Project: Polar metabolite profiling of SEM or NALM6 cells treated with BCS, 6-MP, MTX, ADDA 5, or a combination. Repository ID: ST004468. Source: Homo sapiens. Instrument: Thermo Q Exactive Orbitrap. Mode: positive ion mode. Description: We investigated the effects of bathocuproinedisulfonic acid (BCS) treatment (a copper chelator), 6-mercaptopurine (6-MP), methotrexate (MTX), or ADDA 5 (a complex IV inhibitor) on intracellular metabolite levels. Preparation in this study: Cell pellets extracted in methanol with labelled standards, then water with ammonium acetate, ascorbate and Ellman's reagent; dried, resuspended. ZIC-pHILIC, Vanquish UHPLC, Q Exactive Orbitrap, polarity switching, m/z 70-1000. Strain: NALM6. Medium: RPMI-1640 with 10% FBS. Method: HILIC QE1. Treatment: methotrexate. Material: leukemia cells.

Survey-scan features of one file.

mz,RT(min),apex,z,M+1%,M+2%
270.116,3.60,9.8e4,-,-,-
210.087,3.60,9.5e4,-,-,-
326.106,3.60,8.5e4,-,-,-
129.104,3.62,9.0e5,-,-,-
163.097,3.62,7.2e5,-,-,-
315.118,3.62,4.9e5,-,-,-
114.055,3.62,3.6e5,-,-,-
124.076,3.62,2.6e5,-,-,-
221.121,3.62,1.8e5,-,-,-
238.089,3.62,1.6e5,-,-,-
121.063,3.62,1.5e5,-,-,-
303.070,3.62,1.4e5,-,-,-
378.169,3.62,1.4e5,-,-,-
200.183,3.62,1.3e5,-,-,-
180.095,3.62,9.0e4,-,-,-
184.071,3.65,6.2e5,-,-,-
241.154,3.65,3.3e5,-,-,-
251.102,3.65,1.8e5,-,-,-
190.071,3.65,1.2e5,-,-,-
540.037,3.65,1.1e5,-,-,-
338.156,3.65,1.0e5,-,-,-
817.931,3.68,8.8e4,-,-,-
155.045,3.70,5.0e5,-,-,-
140.081,3.70,4.8e5,-,-,-
237.086,3.70,3.2e5,-,-,-
124.099,3.70,2.1e5,-,-,-
167.045,3.70,2.1e5,-,-,-
124.070,3.70,1.6e5,-,-,-
429.016,3.70,1.6e5,-,-,-
420.956,3.70,1.0e5,-,-,-
157.097,3.73,8.6e5,-,-,-
139.050,3.73,7.7e5,-,-,-
86.060,3.73,5.5e5,-,-,-
199.071,3.73,4.2e5,-,-,-
225.069,3.73,3.3e5,-,-,-
118.065,3.73,2.0e5,-,-,-
173.055,3.73,1.8e5,-,-,-
184.108,3.73,1.4e5,-,-,-
172.133,3.73,1.4e5,-,-,-
180.076,3.73,1.2e5,-,-,-
151.050,3.73,1.1e5,-,-,-
326.134,3.73,1.1e5,-,-,-
158.081,3.73,1.1e5,-,-,-
229.154,3.73,9.8e4,-,-,-
142.061,3.73,9.6e4,-,-,-
170.044,3.73,8.7e4,-,-,-
198.095,3.73,8.2e4,-,-,-
100.082,3.76,1.4e5,-,-,-
149.059,3.76,1.0e5,-,-,-
156.085,3.76,7.5e4,-,-,-
217.081,3.78,6.4e5,-,-,-
434.934,3.78,4.7e5,-,-,-
137.059,3.78,3.2e5,-,-,-
281.099,3.78,3.1e5,-,-,-
124.063,3.78,1.9e5,-,-,-
191.066,3.78,1.4e5,-,-,-
160.060,3.78,1.2e5,-,-,-
569.009,3.78,1.2e5,-,-,-
276.071,3.78,1.2e5,-,-,-
284.123,3.78,1.0e5,-,-,-
174.127,3.78,9.9e4,-,-,-
150.127,3.81,1.5e5,-,-,-
124.094,3.84,3.9e5,-,-,-
187.071,3.84,3.2e5,-,-,-
311.087,3.84,1.0e5,-,-,-
245.113,3.86,7.5e5,1,13,-
124.124,3.86,4.1e5,-,-,-
146.044,3.86,1.3e5,-,-,-
140.070,3.86,1.0e5,-,-,-
84.064,3.86,9.3e4,-,-,-
130.050,3.89,7.6e5,-,-,-
162.055,3.89,7.2e5,-,-,-
126.101,3.89,5.9e5,-,-,-
124.051,3.89,4.6e5,-,-,-
128.101,3.89,4.3e5,-,-,-
111.081,3.89,3.9e5,-,-,-
146.081,3.89,2.6e5,-,-,-
345.129,3.89,1.5e5,-,-,-
103.054,3.89,1.4e5,-,-,-
221.091,3.89,1.2e5,-,-,-
680.478,3.89,1.2e5,-,-,-
222.097,3.89,1.1e5,-,-,-
366.075,3.89,1.1e5,-,-,-
124.104,3.89,1.1e5,-,-,-
796.618,3.89,1.1e5,-,-,-
356.108,3.89,1.1e5,-,-,-
159.157,3.89,1.0e5,-,-,-
317.097,3.89,8.2e4,-,-,-
125.092,3.91,3.3e5,-,-,-
152.107,3.91,1.8e5,-,-,-
663.452,3.91,1.5e5,-,-,-
537.190,3.91,1.2e5,-,-,-
266.113,3.91,9.8e4,-,-,-
257.022,3.91,9.7e4,-,-,-
120.055,3.91,8.2e4,-,-,-
283.078,3.94,1.9e5,-,-,-
286.091,3.94,1.7e5,-,-,-
214.180,3.97,1.4e5,-,-,-
239.138,3.97,1.3e5,-,-,-
334.113,3.97,1.3e5,-,-,-
369.092,3.97,1.2e5,-,-,-
199.116,3.97,1.1e5,-,-,-
338.341,3.97,1.0e5,-,-,-
158.089,3.97,1.0e5,-,-,-
384.085,3.97,8.8e4,-,-,-
312.126,3.97,6.4e4,-,-,-
284.069,3.99,6.5e5,-,-,-
349.978,3.99,1.1e5,-,-,-
283.038,3.99,9.3e4,-,-,-
123.100,4.02,8.4e4,-,-,-
417.004,4.05,4.7e5,-,-,-
89.997,4.05,1.7e5,-,-,-
491.983,4.05,1.1e5,-,-,-
809.586,4.05,9.1e4,-,-,-
401.984,4.05,7.9e4,-,-,-
414.034,4.07,1.8e5,-,-,-
89.996,4.07,1.2e5,-,-,-
124.050,4.10,7.4e5,-,-,-
124.101,4.10,2.5e5,-,-,-
124.098,4.10,2.2e5,-,-,-
479.032,4.10,1.3e5,-,-,-
131.085,4.10,1.2e5,-,-,-
82.052,4.13,8.8e5,-,-,-
165.065,4.13,6.8e5,-,-,-
140.081,4.13,6.5e5,-,-,-
291.118,4.13,4.8e5,-,-,-
243.061,4.13,4.4e5,-,-,-
273.119,4.13,4.2e5,-,-,-
294.054,4.13,3.7e5,-,-,-
272.087,4.13,3.6e5,-,-,-
380.984,4.13,2.9e5,-,-,-
455.032,4.13,2.7e5,-,-,-
377.984,4.13,2.6e5,-,-,-
153.042,4.13,2.5e5,-,-,-
254.124,4.13,2.3e5,-,-,-
125.092,4.13,2.1e5,-,-,-
565.998,4.13,2.0e5,-,-,-
135.055,4.13,1.9e5,-,-,-
282.054,4.13,1.7e5,-,-,-
272.076,4.13,1.5e5,-,-,-
452.021,4.13,1.4e5,-,-,-
108.044,4.13,1.1e5,-,-,-
166.049,4.15,6.3e5,-,-,-
271.038,4.15,4.6e5,-,-,-
244.081,4.15,4.1e5,-,-,-
367.059,4.15,2.2e5,-,-,-
309.064,4.15,2.1e5,-,-,-
424.026,4.15,2.1e5,-,-,-
419.964,4.15,2.1e5,-,-,-
136.112,4.15,1.7e5,-,-,-
274.092,4.15,1.3e5,-,-,-
338.098,4.15,1.1e5,-,-,-
282.116,4.15,8.8e4,-,-,-
172.071,4.15,7.6e4,-,-,-
355.113,4.18,8.5e4,-,-,-
298.048,4.18,8.1e4,-,-,-
351.010,4.21,3.9e5,-,-,-
73.076,4.21,2.9e5,-,-,-
185.055,4.21,2.7e5,-,-,-
267.043,4.21,1.7e5,-,-,-
420.956,4.21,1.3e5,-,-,-
201.077,4.21,1.2e5,-,-,-
140.070,4.21,1.2e5,-,-,-
170.092,4.21,1.1e5,-,-,-
201.096,4.21,1.0e5,-,-,-
365.997,4.23,6.4e5,-,-,-
156.011,4.23,5.8e5,-,-,-
367.005,4.23,5.0e5,-,-,-
612.999,4.23,4.7e5,1,29,-
382.999,4.23,2.8e5,-,-,-
610.983,4.23,2.1e5,-,-,-
581.009,4.23,2.1e5,-,-,-
544.032,4.23,1.8e5,-,-,-
628.994,4.23,1.8e5,-,-,-
569.009,4.23,1.5e5,-,-,-
362.973,4.23,1.4e5,-,-,-
566.994,4.23,1.2e5,-,-,-
301.089,4.23,1.1e5,-,-,-
240.098,4.23,1.0e5,-,-,-
830.900,4.23,9.8e4,-,-,-
202.083,4.23,9.4e4,-,-,-
348.065,4.23,9.2e4,-,-,-
317.134,4.23,9.2e4,-,-,-
124.049,4.26,2.7e5,-,-,-
346.978,4.26,1.6e5,-,-,-
142.073,4.26,8.7e4,-,-,-
124.092,4.29,6.8e5,-,-,-
158.044,4.29,3.6e5,-,-,-
124.063,4.31,6.0e5,-,-,-
202.094,4.31,3.3e5,-,-,-
270.315,4.31,1.9e5,-,-,-
226.070,4.31,1.8e5,-,-,-
398.011,4.31,1.7e5,-,-,-
316.102,4.31,1.2e5,-,-,-
142.062,4.31,1.2e5,-,-,-
280.100,4.31,6.8e4,-,-,-
203.074,4.34,1.1e5,-,-,-
138.122,4.34,9.4e4,-,-,-
194.092,4.34,6.4e4,-,-,-
186.067,4.37,2.7e5,-,-,-
186.069,4.37,2.2e5,-,-,-
212.072,4.37,1.1e5,-,-,-
182.044,4.37,1.0e5,-,-,-
158.081,4.37,1.0e5,-,-,-
269.113,4.37,8.6e4,-,-,-
217.090,4.37,8.0e4,-,-,-
132.065,4.37,7.7e4,-,-,-
227.183,4.37,7.1e4,-,-,-
152.070,4.37,6.2e4,-,-,-
274.103,4.39,2.0e5,-,-,-
330.081,4.39,1.8e5,-,-,-
109.052,4.39,1.5e5,-,-,-
186.087,4.39,1.2e5,-,-,-
174.089,4.39,1.2e5,-,-,-
215.074,4.39,1.1e5,-,-,-
173.037,4.39,1.1e5,-,-,-
406.015,4.42,5.0e5,-,-,-
148.087,4.42,2.7e5,-,-,-
204.122,4.42,2.1e5,-,-,-
453.016,4.42,1.5e5,-,-,-
234.060,4.42,1.3e5,-,-,-
103.039,4.42,1.3e5,-,-,-
290.240,4.42,1.2e5,-,-,-
189.087,4.42,9.4e4,-,-,-
91.107,4.42,7.3e4,-,-,-
102.055,4.44,7.2e5,-,-,-
206.066,4.44,2.0e5,-,-,-
286.139,4.44,1.7e5,-,-,-
113.034,4.44,1.2e5,-,-,-
237.163,4.44,9.3e4,-,-,-
413.977,4.47,2.4e5,-,-,-
413.982,4.47,2.2e5,-,-,-
89.997,4.47,1.4e5,-,-,-
813.974,4.47,9.1e4,-,-,-
362.973,4.50,8.9e4,-,-,-
136.039,4.52,3.9e5,-,-,-
199.144,4.52,8.7e4,-,-,-
323.015,4.52,6.8e4,-,-,-
187.180,4.55,2.0e5,-,-,-
175.071,4.55,8.7e4,-,-,-
379.976,4.58,3.7e5,-,-,-
266.088,4.58,2.0e5,-,-,-
284.098,4.58,1.1e5,-,-,-
296.097,4.58,9.3e4,-,-,-
184.006,4.60,5.9e5,-,-,-
351.981,4.60,3.1e5,-,-,-
304.051,4.60,2.8e5,-,-,-
350.986,4.60,2.6e5,-,-,-
202.016,4.60,2.5e5,-,-,-
122.006,4.60,2.1e5,-,-,-
336.994,4.60,2.1e5,-,-,-
213.990,4.60,1.6e5,-,-,-
147.055,4.60,1.5e5,-,-,-
140.016,4.60,1.3e5,-,-,-
382.016,4.60,1.2e5,-,-,-
365.025,4.60,1.2e5,-,-,-
352.017,4.60,1.2e5,-,-,-
394.015,4.60,9.4e4,-,-,-
179.045,4.60,6.8e4,-,-,-
202.108,4.63,3.8e5,-,-,-
200.001,4.63,2.3e5,-,-,-
335.015,4.63,2.1e5,-,-,-
124.098,4.63,2.0e5,-,-,-
121.063,4.63,1.8e5,-,-,-
165.113,4.63,1.7e5,-,-,-
120.055,4.63,1.5e5,-,-,-
183.022,4.63,1.1e5,-,-,-
191.081,4.63,8.8e4,-,-,-
393.290,4.63,6.3e4,-,-,-
378.968,4.66,8.0e5,-,-,-
137.082,4.66,5.5e5,-,-,-
99.055,4.66,4.8e5,-,-,-
107.060,4.66,4.5e5,-,-,-
161.082,4.66,3.5e5,-,-,-
419.315,4.66,3.1e5,-,-,-
99.068,4.66,2.7e5,-,-,-
238.082,4.66,2.6e5,-,-,-
190.049,4.66,1.9e5,-,-,-
80.049,4.66,1.6e5,-,-,-
257.113,4.66,1.1e5,-,-,-
239.012,4.66,9.7e4,-,-,-
380.964,4.66,7.2e4,-,-,-
413.021,4.68,5.4e5,1,23,-
791.967,4.68,4.9e5,-,-,-
124.123,4.68,4.2e5,-,-,-
98.047,4.68,1.3e5,-,-,-
96.068,4.68,1.3e5,-,-,-
256.081,4.68,1.0e5,-,-,-
158.190,4.68,8.3e4,-,-,-
87.055,4.68,7.6e4,-,-,-
144.982,4.74,6.0e5,-,-,-
139.074,4.74,3.9e5,-,-,-
125.092,4.74,3.0e5,-,-,-
127.050,4.74,2.9e5,-,-,-
242.065,4.74,2.5e5,-,-,-
385.069,4.76,7.6e5,-,-,-
384.085,4.76,6.9e5,-,-,-
301.048,4.76,6.7e5,-,-,-
323.087,4.76,5.4e5,-,-,-
341.097,4.76,5.1e5,-,-,-
348.064,4.76,4.8e5,-,-,-
454.054,4.76,4.8e5,-,-,-
332.097,4.76,4.8e5,-,-,-
138.115,4.76,4.7e5,-,-,-
215.066,4.76,4.7e5,-,-,-
387.103,4.76,4.6e5,-,-,-
229.081,4.76,4.5e5,-,-,-
188.055,4.76,4.3e5,-,-,-
385.087,4.76,4.1e5,-,-,-
398.977,4.76,4.1e5,-,-,-
522.080,4.76,4.0e5,-,-,-
269.076,4.76,3.7e5,-,-,-
345.086,4.76,3.7e5,-,-,-
227.066,4.76,3.6e5,-,-,-
561.073,4.76,3.5e5,-,-,-
316.066,4.76,3.3e5,-,-,-
241.081,4.76,3.3e5,-,-,-
317.097,4.76,3.2e5,-,-,-
550.075,4.76,2.9e5,-,-,-
154.061,4.76,2.8e5,-,-,-
325.102,4.76,2.5e5,-,-,-
413.082,4.76,2.2e5,-,-,-
369.092,4.76,2.2e5,-,-,-
493.119,4.76,2.1e5,-,-,-
199.983,4.76,2.1e5,-,-,-
356.108,4.76,2.1e5,-,-,-
260.076,4.76,1.9e5,-,-,-
217.097,4.76,1.9e5,-,-,-
430.000,4.76,1.9e5,-,-,-
276.071,4.76,1.5e5,-,-,-
354.082,4.76,1.4e5,-,-,-
251.102,4.76,1.4e5,-,-,-
394.070,4.76,1.4e5,-,-,-
332.069,4.76,1.3e5,-,-,-
318.081,4.76,1.3e5,-,-,-
200.055,4.76,1.3e5,-,-,-
399.103,4.76,1.3e5,-,-,-
389.119,4.76,1.1e5,-,-,-
209.055,4.76,1.1e5,-,-,-
217.118,4.76,9.5e4,-,-,-
108.044,4.76,9.5e4,-,-,-
150.066,4.76,8.9e4,-,-,-
144.080,4.76,8.6e4,-,-,-
358.124,4.79,6.5e5,-,-,-
124.096,4.79,3.3e5,-,-,-
146.980,4.79,2.4e5,-,-,-
303.082,4.79,9.0e4,-,-,-
124.050,4.82,3.8e5,-,-,-
163.097,4.82,3.3e5,-,-,-
179.081,4.82,2.7e5,-,-,-
233.113,4.82,2.3e5,-,-,-
152.016,4.82,1.7e5,-,-,-
228.134,4.82,1.2e5,-,-,-
215.055,4.82,1.1e5,-,-,-
242.113,4.82,1.0e5,-,-,-
360.092,4.82,8.6e4,-,-,-
130.159,4.84,4.7e5,-,-,-
816.930,4.84,3.2e5,-,-,-
361.123,4.84,3.1e5,-,-,-
277.102,4.84,2.8e5,-,-,-
319.020,4.84,2.4e5,-,-,-
181.097,4.84,2.1e5,-,-,-
135.080,4.84,1.3e5,-,-,-
329.097,4.84,1.2e5,-,-,-
304.102,4.84,1.0e5,-,-,-
170.044,4.84,9.7e4,-,-,-
135.101,4.84,9.6e4,-,-,-
223.071,4.84,9.1e4,-,-,-
245.065,4.87,6.8e5,-,-,-
460.041,4.87,5.4e5,-,-,-
299.123,4.87,3.2e5,-,-,-
305.097,4.87,1.7e5,-,-,-
381.171,4.87,1.3e5,-,-,-
338.156,4.87,1.2e5,-,-,-
105.074,4.87,1.2e5,-,-,-
356.167,4.87,1.2e5,-,-,-
213.098,4.87,9.8e4,-,-,-
129.103,4.87,7.9e4,-,-,-
220.081,4.90,7.4e5,-,-,-
140.034,4.90,3.8e5,-,-,-
187.071,4.90,2.6e5,-,-,-
244.093,4.90,2.5e5,-,-,-
317.134,4.90,1.8e5,-,-,-
196.108,4.90,1.3e5,-,-,-
350.080,4.90,1.2e5,-,-,-
283.038,4.90,1.2e5,-,-,-
299.087,4.90,1.2e5,-,-,-
238.089,4.90,1.2e5,-,-,-
359.126,4.90,1.1e5,-,-,-
86.060,4.92,5.7e5,-,-,-
227.102,4.92,4.7e5,-,-,-
331.113,4.92,4.5e5,-,-,-
154.050,4.92,4.0e5,-,-,-
190.071,4.92,3.9e5,-,-,-
245.113,4.92,3.1e5,-,-,-
437.079,4.92,2.1e5,-,-,-
811.603,4.92,2.0e5,-,-,-
163.071,4.92,2.0e5,-,-,-
267.083,4.92,2.0e5,-,-,-
200.103,4.92,1.6e5,-,-,-
